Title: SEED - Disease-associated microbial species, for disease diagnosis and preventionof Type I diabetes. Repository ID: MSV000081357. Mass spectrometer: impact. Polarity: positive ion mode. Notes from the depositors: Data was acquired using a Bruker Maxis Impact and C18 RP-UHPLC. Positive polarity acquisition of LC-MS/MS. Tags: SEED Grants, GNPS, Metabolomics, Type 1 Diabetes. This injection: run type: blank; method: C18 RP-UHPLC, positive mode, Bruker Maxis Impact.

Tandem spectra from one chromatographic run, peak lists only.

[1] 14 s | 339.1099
MAIN PEAKS [above 15% of base peak]: 337.1040
OTHER PEAKS [below 15%]: 339.1109 308.9091 163.0728 105.0334

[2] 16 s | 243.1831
MAIN PEAKS [above 15% of base peak]: 123.1166 102.0911
OTHER PEAKS [below 15%]: 202.1070 145.0496 128.1066 103.0943 101.0224 99.0442 95.0852 84.0809 81.0702

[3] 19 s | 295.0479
MAIN PEAKS [above 15% of base peak]: 258.9627 233.0762 215.0224 197.0117 179.0013 160.9900 158.9277
OTHER PEAKS [below 15%]: 285.0678 276.9748 250.9392 248.9671 233.9686 232.9276 194.9508 186.9214 176.9378 140.1428 84.9605

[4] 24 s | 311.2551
MAIN PEAKS [above 15% of base peak]: 294.9197 149.0598 105.0343
OTHER PEAKS [below 15%]: 311.2538 304.9477 288.9254 286.9308 276.9100 269.9305 268.9247 258.9392 240.9286 215.0235 197.0149 192.9145 179.0025 84.9592

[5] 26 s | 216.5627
MAIN PEAKS [above 15% of base peak]: 215.0225 197.0116 179.0007 160.9903 158.9278 105.0342
OTHER PEAKS [below 15%]: 200.9435 198.9949 198.9294 194.9489 184.0020 176.9830 174.9827 168.9731 112.9211 95.0489 84.9600 77.0394

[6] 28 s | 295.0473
MAIN PEAKS [above 15% of base peak]: 258.9609 250.9397 233.0785 215.0221 197.0112 178.9999 160.9921
OTHER PEAKS [below 15%]: 276.9765 269.9201 267.0516 259.9629 233.9625 232.9291 216.0234 198.9984 176.9367 158.9281 84.9604

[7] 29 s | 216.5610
MAIN PEAKS [above 15% of base peak]: 215.0214 197.0116 179.0015 160.9898 105.0331 95.0488
OTHER PEAKS [below 15%]: 200.9921 198.9944 198.9285 198.0159 176.9818 174.9819 158.9276 156.9736 106.0384

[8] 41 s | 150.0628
MAIN PEAKS [above 15% of base peak]: 105.0339 95.0485 77.0393
OTHER PEAKS [below 15%]: 142.9834 134.9427 106.0355

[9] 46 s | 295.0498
MAIN PEAKS [above 15% of base peak]: 258.9618 233.9684 215.0225 197.0105 179.0001
OTHER PEAKS [below 15%]: 285.0654 269.9181 267.0517 250.9389 240.9505 233.0782 222.9410 204.9331 198.0105 176.9359 160.9915 158.9258 84.9612

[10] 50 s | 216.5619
MAIN PEAKS [above 15% of base peak]: 215.0220 197.0109 179.0014 160.9918 105.0339
OTHER PEAKS [below 15%]: 201.9471 198.9957 198.9287 194.9465 176.9399 166.9517 158.9286 156.9748 152.9527 149.0078 106.0396 95.0509 84.9602

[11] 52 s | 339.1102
MAIN PEAKS [above 15% of base peak]: 337.1045 105.0331
OTHER PEAKS [below 15%]: 339.1132 308.9069 290.9003 163.0749

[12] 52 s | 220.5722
MAIN PEAKS [above 15% of base peak]: 215.0225 197.0108 179.0014 105.0346
OTHER PEAKS [below 15%]: 216.0257 206.9829 198.0184 180.9481 180.0073 174.9852 170.9607 160.9891 158.9691 152.9516 117.0019 106.0372 95.0487 84.9602

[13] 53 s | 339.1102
MAIN PEAKS [above 15% of base peak]: 337.1051
OTHER PEAKS [below 15%]: 339.1101 290.8956 258.9630 163.0751 105.0352

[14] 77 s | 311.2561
MAIN PEAKS [above 15% of base peak]: 294.9177 149.0598 105.0334
OTHER PEAKS [below 15%]: 295.9189 286.9329 276.9470 276.9049 270.9290 269.9204 230.9417

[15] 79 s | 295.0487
MAIN PEAKS [above 15% of base peak]: 258.9645 233.0794 215.0218 197.0109 179.0010 160.9895
OTHER PEAKS [below 15%]: 285.0624 276.9722 276.9110 269.9219 267.0594 260.9144 250.9386 233.9668 233.0335 232.9310 214.9164 158.9264

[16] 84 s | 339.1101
MAIN PEAKS [above 15% of base peak]: 337.1038 105.0330
OTHER PEAKS [below 15%]: 308.9111 290.8998 215.0226 163.0771

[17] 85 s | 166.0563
MAIN PEAKS [above 15% of base peak]: 142.9839 133.9801 105.0337 84.9607
OTHER PEAKS [below 15%]: 163.9633 163.0297 143.9833 134.9400 124.9729 120.9796 119.0006 106.0368 102.9711 95.0507

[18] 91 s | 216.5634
MAIN PEAKS [above 15% of base peak]: 215.0220 197.0117 179.0006 160.9903 105.0338 84.9595 77.0394
OTHER PEAKS [below 15%]: 198.9986 198.9332 198.0132 194.9451 174.0011 130.9329 117.0003 106.0366 95.0477 88.9518 56.9669

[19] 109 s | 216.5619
MAIN PEAKS [above 15% of base peak]: 215.0220 200.9455 197.0120 179.0015 160.9909 105.0345
OTHER PEAKS [below 15%]: 198.9959 198.9293 198.0154 194.9430 193.9485 176.9361 174.9848 158.9262 116.9993 95.0485 84.9597 77.0389

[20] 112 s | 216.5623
MAIN PEAKS [above 15% of base peak]: 215.0228 197.0126 179.0022 160.9906 105.0330
OTHER PEAKS [below 15%]: 200.9465 198.9950 198.9287 194.9455 184.0067 176.9373 174.9835 158.9285 116.9999 106.0464 95.0500 77.0416

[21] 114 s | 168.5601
MAIN PEAKS [above 15% of base peak]: 102.9692 84.9602
OTHER PEAKS [below 15%]: 134.9428 133.9825 120.9793

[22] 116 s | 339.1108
MAIN PEAKS [above 15% of base peak]: 337.1046
OTHER PEAKS [below 15%]: 308.9099 295.9160 258.9606 215.0240 163.0737 105.0336

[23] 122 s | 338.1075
MAIN PEAKS [above 15% of base peak]: 338.1084 312.9250 308.9063 297.9071 296.9163 294.9173 276.9081 270.9221 215.0215 197.0133 179.0025
OTHER PEAKS [below 15%]: 295.9204 295.1906 260.9164 258.9618 248.9443 105.0338 84.9580

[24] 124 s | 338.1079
MAIN PEAKS [above 15% of base peak]: 338.1075 314.9261 312.9307 308.9045 294.9185 290.8963 276.9043 197.0108
OTHER PEAKS [below 15%]: 313.9330 295.9132 292.8910 272.8862 258.9611 230.9342 215.0242 105.0316 84.9613

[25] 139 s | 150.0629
MAIN PEAKS [above 15% of base peak]: 105.0341 77.0380
OTHER PEAKS [below 15%]: 106.0412 95.0487

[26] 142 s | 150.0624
MAIN PEAKS [above 15% of base peak]: 105.0344 95.0495 77.0402
OTHER PEAKS [below 15%]: 134.9424 106.0366 60.9887

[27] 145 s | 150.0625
MAIN PEAKS [above 15% of base peak]: 105.0353 95.0481 77.0399
OTHER PEAKS [below 15%]: 106.0368 95.0843 60.9904

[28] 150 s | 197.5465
MAIN PEAKS [above 15% of base peak]: 194.9886 180.0437 176.9809 174.9828 156.9725
OTHER PEAKS [below 15%]: 192.9843 179.0004 170.9619 158.9700 140.9590 138.9630 125.0009 108.0437 107.0604 105.0332 98.9871 93.0568 92.0505

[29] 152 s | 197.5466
MAIN PEAKS [above 15% of base peak]: 180.0441 176.9803 174.9815 156.9735 108.0437
OTHER PEAKS [below 15%]: 194.9906 192.9852 182.0241 162.0332 160.9925 158.9718 140.9602 138.9639 120.9529 107.0593 106.9919 105.0348 92.0489

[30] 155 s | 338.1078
MAIN PEAKS [above 15% of base peak]: 338.1093 313.9281 312.9292 308.9076 294.9181 276.9083 258.9607 215.0208 197.0106 179.0007
OTHER PEAKS [below 15%]: 331.2098 290.8877

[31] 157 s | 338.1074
MAIN PEAKS [above 15% of base peak]: 338.1094 312.9239 296.9143 294.9186 290.8997 276.9082 258.9613 197.0112 178.9991 105.0345
OTHER PEAKS [below 15%]: 331.2075 291.8896 215.0241

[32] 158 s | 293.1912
MAIN PEAKS [above 15% of base peak]: 258.9637 215.0211 202.1076 197.0121 193.1366 145.0497 123.1159 102.0914 84.0825 81.0693
OTHER PEAKS [below 15%]: 269.9180 233.0750 203.1111 179.0012 160.9875 101.0224 99.0448 95.0855

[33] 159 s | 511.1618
MAIN PEAKS [above 15% of base peak]: 301.0726 233.0778
OTHER PEAKS [below 15%]: 303.0720 302.0754 234.0803

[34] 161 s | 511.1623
MAIN PEAKS [above 15% of base peak]: 407.0555 301.0722 234.0803 233.0775
OTHER PEAKS [below 15%]: 492.8260 477.0139 430.8367 337.1036 302.0760 235.0869 149.0603

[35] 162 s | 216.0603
MAIN PEAKS [above 15% of base peak]: 197.0125 179.0004 160.9895 105.0334
OTHER PEAKS [below 15%]: 209.9516 200.9493 198.9962 194.9455 174.9871 149.0094 112.9229 96.9926 77.0380

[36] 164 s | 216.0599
MAIN PEAKS [above 15% of base peak]: 197.0131 179.0011 160.9925 158.9290 105.0336 84.9601
OTHER PEAKS [below 15%]: 200.9476 198.9997 198.9327 194.9484 182.9352 180.0048 176.9385 174.9843 95.0502

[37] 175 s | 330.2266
MAIN PEAKS [above 15% of base peak]: 149.0593 116.1064 105.0342
OTHER PEAKS [below 15%]: 269.9149 150.0625 123.1170

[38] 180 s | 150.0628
MAIN PEAKS [above 15% of base peak]: 105.0344 95.0497 77.0385
OTHER PEAKS [below 15%]: 150.0634 142.9854

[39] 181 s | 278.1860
MAIN PEAKS [above 15% of base peak]: 252.9615 234.9510 216.9401
OTHER PEAKS [below 15%]: 236.9520 235.9505 202.1071 198.9286 145.0478

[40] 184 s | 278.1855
MAIN PEAKS [above 15% of base peak]: 252.9620 234.9509 216.9396
OTHER PEAKS [below 15%]: 236.9491 235.9521 198.9296

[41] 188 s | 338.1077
MAIN PEAKS [above 15% of base peak]: 338.1089 314.9291 312.9278 294.9185 290.8982 276.9094 215.0225 197.0121 179.0006
OTHER PEAKS [below 15%]: 308.9044 296.9143 295.9236 285.0628 267.0539 260.9240 258.9004 198.9993 105.0339

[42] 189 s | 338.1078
MAIN PEAKS [above 15% of base peak]: 338.1075 312.9279 308.9070 294.9169 290.8969 276.9093 215.0211 105.0331
OTHER PEAKS [below 15%]: 314.9296 296.9103 295.9131 269.9248 258.9644 197.0159

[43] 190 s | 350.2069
MAIN PEAKS [above 15% of base peak]: 216.1230 202.1071 159.0647 145.0501 143.0928 123.1160 81.0706
OTHER PEAKS [below 15%]: 324.2137 228.1196 217.1232 203.1109 156.0990 149.0609 146.0504 115.0385 102.0927 101.0225 99.0433

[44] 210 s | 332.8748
MAIN PEAKS [above 15% of base peak]: 149.0590 105.0333
OTHER PEAKS [below 15%]: 312.9280 294.9191 276.9088 245.0668 216.1224 215.0226 202.1051 179.0038 150.0625 145.0487

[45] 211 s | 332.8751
MAIN PEAKS [above 15% of base peak]: 149.0596 105.0338
OTHER PEAKS [below 15%]: 312.9272 308.9115 294.9128 216.1241 215.0229 202.1068 150.0627

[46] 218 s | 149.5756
MAIN PEAKS [above 15% of base peak]: 105.0339 95.0493 77.0402
OTHER PEAKS [below 15%]: 142.9831 106.0360 99.0057 97.0082 72.0813

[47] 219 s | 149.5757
MAIN PEAKS [above 15% of base peak]: 105.0353 95.0487
OTHER PEAKS [below 15%]: 133.9803 106.0462 77.0393 72.0820

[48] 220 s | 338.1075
MAIN PEAKS [above 15% of base peak]: 338.1068 313.9280 312.9274 294.9170 285.0620 276.9048 215.0215 197.0117 105.0344
OTHER PEAKS [below 15%]: 314.9266 308.9065 295.9129 270.9177 267.0524 258.9566

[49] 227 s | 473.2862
MAIN PEAKS [above 15% of base peak]: 261.1105 233.0741 128.1060 123.1176 102.0908
OTHER PEAKS [below 15%]: 386.8903 359.8683 337.1010 265.1402 262.1111 125.0962

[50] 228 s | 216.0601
MAIN PEAKS [above 15% of base peak]: 197.0121 179.0028 160.9889 105.0338 77.0392
OTHER PEAKS [below 15%]: 203.1659 200.9426 198.9965 198.0191 95.0498 84.9604

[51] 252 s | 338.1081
MAIN PEAKS [above 15% of base peak]: 338.1071 312.9284 308.9081 294.9164 290.8954 276.9068 215.0198
OTHER PEAKS [below 15%]: 317.9313 314.9288 299.9092 296.9117 197.0110

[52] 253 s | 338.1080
MAIN PEAKS [above 15% of base peak]: 338.1092 312.9283 294.9176 258.9646 215.0247 197.0108
OTHER PEAKS [below 15%]: 308.9072 297.8940 296.9147 295.9181 290.8974 276.9074 252.9091 250.9169 242.9368 179.0037 105.0355

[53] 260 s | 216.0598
MAIN PEAKS [above 15% of base peak]: 197.0119 179.0025 160.9923 105.0352 77.0402
OTHER PEAKS [below 15%]: 202.9580 199.9266 194.9509 183.9995 176.9375 117.0001 106.0392 102.9709 95.0505 84.9593

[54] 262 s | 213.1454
MAIN PEAKS [above 15% of base peak]: 149.0597 105.0327 84.9602
OTHER PEAKS [below 15%]: 197.0112 174.9874 172.9802 158.9294 142.9854 133.9793 106.0373 102.9700 95.0489 77.0372

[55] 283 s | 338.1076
MAIN PEAKS [above 15% of base peak]: 338.1095 312.9308 308.9047 294.9183 252.9129 215.0214
OTHER PEAKS [below 15%]: 290.8996 197.0136 178.9998

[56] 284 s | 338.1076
MAIN PEAKS [above 15% of base peak]: 338.1071 312.9291 294.9173 197.0095 179.0024
OTHER PEAKS [below 15%]: 308.9122 299.9112 296.9088 215.0197

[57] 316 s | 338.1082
MAIN PEAKS [above 15% of base peak]: 338.1105 312.9294 294.9153 290.8984 215.0184
OTHER PEAKS [below 15%]: 197.0119 105.0342

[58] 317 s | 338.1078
MAIN PEAKS [above 15% of base peak]: 338.1090 312.9260 308.9083 294.9190 290.8982 276.9045 215.0224
OTHER PEAKS [below 15%]: 197.0117 105.0343

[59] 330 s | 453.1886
MAIN PEAKS [above 15% of base peak]: 453.1909
OTHER PEAKS [below 15%]: 370.8819 368.8746 149.0596 133.0681

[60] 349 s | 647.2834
MAIN PEAKS [above 15% of base peak]: 438.1961 437.1931 337.1035
OTHER PEAKS [below 15%]: 338.1088

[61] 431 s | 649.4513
MAIN PEAKS [above 15% of base peak]: 649.4494 337.1042
OTHER PEAKS [below 15%]: 338.1096

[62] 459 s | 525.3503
MAIN PEAKS [above 15% of base peak]: 525.3507
OTHER PEAKS [below 15%]: 523.6060 522.5997 327.1977 133.0845

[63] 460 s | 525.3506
MAIN PEAKS [above 15% of base peak]: 525.3511

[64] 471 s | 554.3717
MAIN PEAKS [above 15% of base peak]: 554.3740
OTHER PEAKS [below 15%]: 554.4869

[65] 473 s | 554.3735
MAIN PEAKS [above 15% of base peak]: 554.3742
OTHER PEAKS [below 15%]: 252.1377

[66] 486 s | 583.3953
MAIN PEAKS [above 15% of base peak]: 583.3923
OTHER PEAKS [below 15%]: 424.8322 330.8853

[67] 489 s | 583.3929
MAIN PEAKS [above 15% of base peak]: 583.3940
OTHER PEAKS [below 15%]: 581.3677 255.2271

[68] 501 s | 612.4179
MAIN PEAKS [above 15% of base peak]: 612.4165
OTHER PEAKS [below 15%]: 610.5667 337.1159

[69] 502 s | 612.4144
MAIN PEAKS [above 15% of base peak]: 612.4156
OTHER PEAKS [below 15%]: 337.1052

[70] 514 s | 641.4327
MAIN PEAKS [above 15% of base peak]: 641.4374
OTHER PEAKS [below 15%]: 638.5350 460.8062 458.8368

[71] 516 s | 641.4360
MAIN PEAKS [above 15% of base peak]: 641.4365
OTHER PEAKS [below 15%]: 638.5369 460.8185

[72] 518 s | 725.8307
MAIN PEAKS [above 15% of base peak]: 725.8322
OTHER PEAKS [below 15%]: 706.4924 706.1464 658.7271 590.7772 467.8172 409.2665

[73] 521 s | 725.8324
MAIN PEAKS [above 15% of base peak]: 725.8314
OTHER PEAKS [below 15%]: 722.4746 706.8193 706.4766 706.1642 667.4982 583.3904 543.4902 542.4950 525.3519 409.2673

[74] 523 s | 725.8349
MAIN PEAKS [above 15% of base peak]: 725.8335
OTHER PEAKS [below 15%]: 722.0880 706.4833 679.4616 666.4752 621.4174 542.4920 409.2616 365.1331 342.2208
